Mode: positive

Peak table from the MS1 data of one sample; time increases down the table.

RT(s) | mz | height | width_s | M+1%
267 | 158.000 | 1.3e1 | 4 | -
267 | 593.147 | 1.6e1 | 7 | -
268 | 111.983 | 1.4e1 | 9 | -
268 | 594.168 | 6.1e0 | 5 | -
270 | 771.223 | 2.4e1 | 4 | -
270 | 156.962 | 6.1e0 | 6 | -
271 | 715.138 | 3.1e1 | 3 | -
271 | 716.159 | 1.2e1 | 3 | -
272 | 115.969 | 1.1e1 | 4 | -
273 | 639.179 | 3.0e0 | 3 | -
273 | 102.123 | 2.0e0 | 4 | -
274 | 610.204 | 6.1e0 | 5 | -
274 | 423.136 | 4.5e0 | 5 | -
275 | 186.958 | 3.2e1 | 5 | -
275 | 138.974 | 2.0e0 | 3 | -
276 | 141.964 | 3.4e1 | 7 | -
276 | 126.955 | 5.1e0 | 4 | -
277 | 154.991 | 8.2e0 | 6 | -
277 | 434.002 | 9.1e0 | 3 | -
278 | 340.077 | 3.8e1 | 3 | -
278 | 347.176 | 3.6e1 | 2 | -
278 | 158.010 | 2.0e1 | 10 | -
278 | 142.976 | 6.0e0 | 4 | -
278 | 102.017 | 8.5e0 | 6 | -
279 | 577.164 | 2.5e1 | 8 | -
279 | 137.065 | 2.1e1 | 2 | -
279 | 594.161 | 2.6e1 | 3 | -
279 | 115.960 | 7.1e0 | 9 | -
280 | 375.007 | 1.7e1 | 3 | -
281 | 540.253 | 1.8e1 | 4 | -
281 | 609.182 | 1.7e1 | 8 | -
281 | 145.931 | 1.1e1 | 5 | -
282 | 625.184 | 1.4e1 | 6 | -
282 | 565.165 | 8.1e0 | 5 | -
282 | 110.024 | 1.2e1 | 5 | -
283 | 158.006 | 1.9e1 | 14 | -
283 | 112.018 | 1.5e1 | 9 | -
283 | 139.991 | 1.3e1 | 5 | -
283 | 503.192 | 1.2e1 | 2 | -
284 | 831.250 | 3.7e1 | 3 | -
